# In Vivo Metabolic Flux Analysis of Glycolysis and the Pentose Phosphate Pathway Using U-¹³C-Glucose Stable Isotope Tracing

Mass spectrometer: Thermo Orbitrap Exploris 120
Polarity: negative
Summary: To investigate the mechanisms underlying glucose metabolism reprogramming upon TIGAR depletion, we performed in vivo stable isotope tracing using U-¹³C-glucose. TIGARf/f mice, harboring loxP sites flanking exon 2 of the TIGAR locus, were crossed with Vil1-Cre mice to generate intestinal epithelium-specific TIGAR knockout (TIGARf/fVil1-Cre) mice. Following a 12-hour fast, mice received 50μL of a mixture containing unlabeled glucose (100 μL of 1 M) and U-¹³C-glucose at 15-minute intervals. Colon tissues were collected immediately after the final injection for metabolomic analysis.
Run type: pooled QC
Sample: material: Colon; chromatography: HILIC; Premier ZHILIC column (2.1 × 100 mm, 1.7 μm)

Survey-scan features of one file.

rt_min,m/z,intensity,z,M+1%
5.23,1022.184,3.1e5,-,-
5.23,1018.141,2.6e5,-,-
5.24,347.053,1.4e6,-,-
5.24,133.014,1.4e6,-,-
5.24,85.029,9.9e5,-,-
5.24,168.989,5.9e5,-,-
5.24,384.971,5.5e5,-,-
5.24,691.095,4.4e5,1,38
5.24,709.059,4.1e5,-,-
5.24,225.062,1.5e6,-,-
5.24,675.122,1.2e6,-,-
5.24,134.047,1.1e6,-,-
5.24,665.139,1.0e6,1,23
5.24,462.994,5.0e5,-,-
5.24,77.014,4.5e5,-,-
5.24,1000.202,3.7e5,-,-
5.25,161.046,2.3e6,-,-
5.25,111.009,1.6e6,-,-
5.25,538.083,9.1e5,1,23
5.25,99.045,7.3e5,-,-
5.25,710.057,5.4e5,1,52
5.25,715.101,4.9e5,-,-
5.25,443.987,2.8e5,-,-
5.25,101.024,6.3e5,-,-
5.25,651.141,3.6e5,1,30
5.25,428.059,5.4e5,-,-
5.25,418.002,4.5e5,1,16
5.25,572.232,3.1e5,1,26
5.25,461.997,3.0e5,-,-
5.26,194.906,1.3e6,-,-
5.26,146.046,9.4e5,-,-
5.26,134.895,2.7e5,-,-
5.26,245.971,6.4e5,-,-
5.26,231.099,5.6e5,1,12
5.26,712.289,3.0e5,1,31
5.27,1009.165,8.7e5,1,39
5.27,404.558,2.7e5,-,-
5.27,196.895,2.0e6,-,-
5.27,432.576,6.0e5,2,38
5.27,178.884,4.5e5,-,-
5.27,354.050,2.9e5,-,-
5.28,71.014,1.0e6,-,-
5.28,969.185,8.4e5,1,42
5.28,335.075,7.6e5,1,16
5.28,73.567,6.1e5,-,-
5.28,684.084,3.5e5,1,28
5.28,160.007,3.3e5,-,-
5.28,808.118,1.8e6,1,30
5.28,87.009,1.5e6,-,-
5.28,425.081,1.2e6,1,15
5.28,304.079,8.9e5,-,-
5.28,719.020,3.3e5,1,32
5.28,562.036,3.0e5,1,34
5.28,744.106,2.7e5,-,-
5.29,102.056,6.2e5,-,-
5.29,124.007,3.0e5,-,-
5.29,71.014,1.8e6,1,5
5.29,179.056,1.3e6,-,-
5.29,232.083,8.5e5,1,15
5.29,73.567,7.3e5,-,-
5.29,129.019,1.5e6,-,-
5.29,993.656,5.3e5,2,85
5.29,379.136,3.6e5,-,-
5.30,194.900,8.2e5,-,-
5.30,652.046,6.3e5,-,-
5.30,211.911,6.2e5,1,14
5.30,99.009,4.5e5,-,-
5.30,86.011,3.3e5,-,-
5.30,208.916,2.8e5,-,-
5.30,190.952,2.3e6,-,-
5.30,133.014,2.1e6,1,7
5.30,129.039,1.4e6,-,-
5.30,253.050,1.2e6,-,-
5.30,222.978,1.1e6,-,-
5.30,321.130,5.7e5,-,-
5.30,180.900,5.1e5,-,-
5.30,615.154,3.9e5,1,37
5.30,943.004,2.8e5,-,-
5.30,460.025,2.8e5,-,-
5.31,87.009,2.1e6,-,-
5.31,225.062,2.0e6,-,-
5.31,218.067,1.8e6,1,14
5.31,197.895,1.3e6,-,-
5.31,376.926,7.5e5,-,-
5.31,796.076,6.3e5,-,-
5.31,261.987,6.0e5,-,-
5.31,179.884,5.7e5,-,-
5.31,96.970,4.5e5,-,-
5.31,198.893,4.2e5,-,-
5.31,204.051,3.9e5,-,-
5.31,176.890,2.9e5,-,-
5.31,188.963,1.6e6,-,-
5.31,809.155,1.6e6,1,31
5.31,179.056,1.1e6,-,-
5.31,112.052,1.0e6,-,-
5.31,265.148,8.2e5,-,-
5.31,342.911,4.5e5,-,-
5.31,831.137,4.0e5,-,-
5.31,214.072,3.4e5,-,-
5.31,262.039,3.2e5,-,-
5.31,293.179,2.8e5,-,-
5.32,282.038,2.2e6,1,11
5.32,281.984,1.0e6,-,-
5.32,865.075,7.8e5,1,80
5.32,314.956,5.9e5,-,-
5.32,244.974,3.5e5,-,-
5.32,335.055,3.2e5,-,-
5.32,315.081,1.5e6,-,-
5.32,262.985,1.0e6,-,-
5.32,371.998,4.0e5,-,-
5.32,280.020,3.7e5,-,-
5.32,84.045,3.7e5,-,-
5.33,100.934,2.1e6,-,-
5.33,129.019,1.7e6,-,-
5.33,89.024,1.5e6,-,-
5.33,245.971,1.5e6,-,-
5.33,165.040,1.2e6,-,-
5.33,936.147,9.6e5,1,48
5.33,175.025,9.0e5,-,-
5.33,101.024,7.8e5,-,-
5.33,735.177,6.5e5,-,-
5.33,407.013,6.5e5,-,-
5.33,556.084,6.3e5,-,-
5.33,168.028,6.0e5,-,-
5.33,578.124,5.3e5,-,-
5.33,139.981,4.6e5,-,-
5.33,331.055,4.2e5,-,-
5.33,263.982,3.5e5,-,-
5.33,442.073,9.7e5,-,-
5.33,165.960,7.3e5,-,-
5.33,476.011,5.7e5,-,-
5.33,96.970,5.3e5,-,-
5.33,243.976,5.1e5,-,-
5.33,184.971,4.6e5,-,-
5.33,795.198,3.4e5,-,-
5.34,173.009,6.1e5,-,-
5.34,74.025,5.0e5,-,-
5.34,477.009,1.8e6,-,-
5.34,241.012,1.4e6,-,-
5.34,78.958,1.2e6,-,-
5.34,335.003,1.2e6,-,-
5.34,192.023,7.7e5,-,-
5.34,363.038,6.0e5,-,-
5.34,408.976,4.3e5,-,-
5.34,751.054,4.3e5,-,-
5.34,458.047,4.2e5,-,-
5.34,569.065,2.2e6,-,-
5.34,314.019,2.2e6,1,15
5.34,370.969,2.2e6,-,-
5.34,290.034,1.7e6,-,-
5.34,541.118,1.4e6,-,-
5.34,336.001,1.3e6,-,-
5.34,620.101,1.2e6,-,-
5.34,426.987,1.1e6,-,-
5.34,843.110,1.1e6,-,-
5.34,878.046,1.1e6,-,-
5.34,859.084,5.6e5,-,-
5.34,273.343,5.2e5,-,-
5.34,301.066,4.7e5,-,-
5.34,715.994,3.3e5,-,-
5.34,272.735,3.3e5,-,-
5.35,585.039,8.6e5,-,-
5.35,159.030,4.4e5,-,-
5.35,207.015,3.8e5,-,-
5.35,606.814,3.5e5,-,-
5.35,737.038,7.6e5,-,-
5.35,158.939,6.2e5,-,-
5.35,135.030,5.8e5,-,-
5.35,736.041,5.6e5,-,-
5.35,461.995,5.3e5,-,-
5.35,249.972,4.1e5,-,-
5.35,625.102,3.8e5,-,-
5.36,462.993,1.2e6,-,-
5.36,105.019,3.4e5,-,-
5.36,428.058,9.0e5,-,-
5.36,444.032,4.2e5,-,-
5.36,595.033,4.0e5,-,-
5.36,596.031,3.2e5,-,-
5.36,543.133,3.1e5,-,-
5.37,343.019,3.1e5,-,-
5.37,75.009,1.2e6,-,-
5.37,125.965,1.2e6,-,-
5.37,288.888,1.1e6,1,19
5.37,115.921,1.1e6,-,-
5.37,307.115,9.2e5,-,-
5.37,249.967,8.2e5,-,-
5.37,777.207,6.1e5,-,-
5.37,269.088,5.0e5,-,-
5.37,296.008,4.1e5,-,-
5.37,99.926,4.1e5,-,-
5.37,259.013,3.9e5,-,-
5.37,608.150,3.4e5,-,-
5.37,305.045,3.3e5,-,-
5.37,510.942,2.6e5,-,-
5.38,320.987,2.0e6,1,10
5.38,247.971,1.9e6,-,-
5.38,114.020,1.3e6,-,-
5.38,143.976,1.2e6,-,-
5.38,287.050,1.2e6,1,12
5.38,116.929,9.4e5,-,-
5.38,231.956,6.9e5,-,-
5.38,446.142,5.0e5,-,-
5.38,303.024,3.5e5,-,-
5.38,84.939,2.6e5,-,-
5.38,194.906,1.5e6,-,-
5.38,193.035,9.8e5,1,12
5.38,116.035,3.5e5,-,-
5.38,342.969,4.2e5,-,-
5.38,225.099,3.7e5,-,-
5.38,359.941,2.7e5,-,-
5.39,343.967,4.8e5,-,-
5.39,101.024,4.3e5,-,-
5.39,272.054,3.6e5,-,-
5.39,129.019,1.1e6,-,-
5.39,272.883,2.8e5,-,-
5.40,133.034,1.2e6,-,-
5.40,179.056,8.2e5,-,-
5.40,195.906,3.7e5,-,-
5.40,194.906,2.4e6,-,-
5.40,243.062,1.2e6,1,12
5.40,274.104,9.6e5,1,14
5.40,134.895,5.0e5,-,-
5.40,328.059,3.3e5,-,-
5.40,265.083,3.2e5,1,14
5.41,614.124,1.3e6,1,25
5.41,188.056,5.0e5,-,-
5.41,257.078,2.9e5,-,-
5.42,116.929,1.6e6,-,-
5.42,636.199,5.1e5,1,29
5.42,312.942,3.1e5,-,-
5.42,425.569,2.8e5,-,-
5.42,341.109,2.6e5,-,-
5.42,200.056,1.8e6,1,10
5.42,141.017,5.5e5,-,-
5.43,156.067,3.4e5,-,-
5.43,548.059,6.8e5,1,14
5.43,105.019,6.2e5,-,-
5.43,504.077,5.8e5,1,22
5.43,377.114,5.2e5,-,-
5.43,231.099,3.2e5,-,-
5.43,170.046,1.6e6,1,12
5.43,146.046,1.4e6,-,-
5.43,111.009,1.2e6,-,-
5.43,500.931,4.1e5,1,18
5.43,382.995,3.4e5,-,-
5.43,96.970,2.9e5,-,-
5.44,133.014,1.1e6,-,-
5.44,515.056,6.3e5,1,23
5.44,401.006,5.8e5,-,-
5.44,420.959,5.6e5,1,11
5.44,345.010,5.5e5,1,14
5.44,827.198,5.4e5,1,26
5.44,512.983,4.2e5,1,27
5.44,630.112,4.1e5,1,25
5.44,478.048,3.0e5,-,-
5.44,71.896,2.8e5,-,-
5.44,253.050,8.0e5,-,-
5.44,669.046,4.1e5,1,20
5.44,324.026,2.9e5,-,-
5.45,170.046,1.7e6,1,10
5.45,144.067,7.0e5,1,8
5.45,511.986,3.2e5,-,-
5.45,360.984,3.0e5,1,19
5.45,259.013,2.5e6,1,8
5.45,334.126,7.9e5,1,12
5.45,114.020,6.7e5,-,-
5.45,333.059,3.0e5,-,-
5.45,156.030,3.0e5,-,-
5.45,439.967,2.8e5,-,-
5.45,288.981,2.6e5,1,18
5.46,217.003,4.6e5,-,-
5.46,239.034,7.8e5,-,-
5.47,116.929,2.3e6,-,-
5.47,134.895,5.4e5,-,-
5.47,304.115,4.2e5,1,20
5.48,112.040,6.3e5,-,-
5.48,71.014,5.7e5,1,5
5.48,274.966,4.4e5,1,21
5.48,96.993,2.8e5,-,-
5.48,371.071,2.7e5,-,-
5.48,156.030,2.3e6,1,7
5.48,168.989,5.5e5,-,-
5.49,115.004,1.9e6,1,6
5.49,160.062,2.3e6,1,6
5.49,142.051,3.3e5,-,-
5.50,182.043,3.5e5,-,-
5.50,277.000,2.9e5,-,-
5.50,117.929,2.7e5,-,-
5.51,116.929,2.5e6,-,-
5.51,234.976,2.3e6,-,-
5.51,194.906,2.3e6,-,-
5.51,141.017,6.9e5,-,-
5.51,146.046,6.4e5,-,-
5.51,134.895,5.5e5,-,-
5.51,195.051,4.7e5,-,-
5.51,101.024,1.0e6,-,-
5.51,382.100,1.0e6,1,20
5.51,337.078,9.2e5,1,17
5.51,201.025,5.2e5,1,7
5.52,175.025,2.8e5,-,-
5.52,195.906,4.1e5,1,15
5.52,333.059,3.1e5,1,11
5.52,323.146,3.8e5,1,13
5.53,234.976,2.2e6,-,-
5.53,200.950,8.4e5,1,6
5.53,422.954,4.2e5,-,-
5.53,216.854,3.0e5,-,-
5.53,156.960,2.6e5,-,-
5.54,663.048,1.6e6,1,25
5.54,495.042,3.9e5,-,-
5.54,391.033,1.8e6,1,16
5.54,409.043,1.4e6,1,12
5.54,628.056,1.3e6,1,22
5.54,348.909,1.2e6,1,15
5.54,111.009,9.7e5,-,-
5.54,644.030,6.2e5,1,23
5.54,179.056,6.1e5,-,-
5.54,634.534,5.7e5,2,59
5.54,662.993,4.6e5,1,40
5.54,390.036,4.5e5,-,-
5.54,509.091,4.2e5,-,-
5.54,835.006,3.8e5,1,32
5.54,408.047,3.5e5,1,25
5.54,816.044,3.2e5,-,-
5.54,287.945,3.0e5,-,-
5.54,317.028,2.6e5,-,-
5.54,661.994,2.6e5,-,-
5.55,178.884,1.8e6,-,-
5.55,366.966,1.6e6,-,-
5.55,706.000,1.6e6,1,27
5.55,268.937,1.6e6,-,-
5.55,96.970,1.4e6,-,-
5.55,234.911,9.7e5,-,-
5.55,800.070,7.2e5,1,28
5.55,197.895,5.5e5,1,16
5.55,402.987,5.5e5,-,-
5.55,165.040,3.5e5,-,-
5.55,363.033,3.1e5,-,-
5.55,179.884,2.9e5,-,-
5.55,194.900,2.7e5,-,-
5.55,634.035,2.7e5,-,-
5.55,302.534,1.9e6,2,29
5.55,494.047,6.9e5,-,-
5.55,563.069,6.5e5,-,-
5.55,111.020,6.0e5,-,-
5.55,437.161,2.9e5,-,-
5.55,1007.019,2.6e5,-,-
5.56,402.995,2.0e6,1,12
5.56,612.094,4.9e5,-,-
5.56,374.086,4.7e5,-,-
5.56,738.116,4.1e5,-,-
5.56,151.520,3.7e5,-,-
5.56,365.002,2.8e5,-,-
5.56,258.038,1.3e6,-,-
5.56,250.973,8.8e5,-,-
5.56,303.049,6.5e5,-,-
5.56,212.963,3.5e5,-,-
5.56,253.050,3.3e5,-,-
5.56,809.154,2.9e5,-,-
5.56,209.030,2.6e5,-,-
5.57,211.001,1.5e6,-,-
5.57,328.937,1.3e6,1,8
5.57,203.087,1.1e6,-,-
5.57,954.121,9.8e5,1,32
5.57,201.071,7.3e5,1,19
5.57,202.079,1.9e6,1,18
5.57,216.945,8.7e5,-,-
5.57,577.059,7.3e5,1,17
5.57,210.008,3.6e5,-,-
5.58,180.900,1.8e6,-,-
5.58,111.009,1.5e6,1,9
5.58,399.010,1.2e6,1,14
5.58,242.034,3.9e5,-,-
5.58,446.965,1.4e6,1,17
5.58,314.019,1.0e6,-,-
5.58,195.992,9.5e5,-,-
5.58,364.950,7.3e5,-,-
5.58,400.971,4.4e5,-,-
5.58,1043.134,4.0e5,-,-
5.58,197.903,3.5e5,-,-
5.58,384.996,3.3e5,-,-
5.59,133.014,1.8e6,-,-
5.59,152.002,1.0e6,-,-
5.59,136.007,7.4e5,-,-
5.59,369.022,6.0e5,1,12
5.59,348.037,4.8e5,-,-
5.59,382.961,3.4e5,-,-
5.59,717.069,3.1e5,-,-
5.59,124.007,2.0e6,-,-
5.59,248.957,1.3e6,-,-
5.59,380.945,1.1e6,-,-
5.59,192.900,9.9e5,-,-
5.59,361.018,4.6e5,-,-
5.59,463.978,4.6e5,-,-
5.59,462.981,3.8e5,-,-
5.59,250.905,2.9e5,-,-
5.60,269.916,1.3e6,1,24
5.60,179.892,1.1e6,-,-
5.60,398.955,8.9e5,1,13
5.60,648.096,6.9e5,1,29
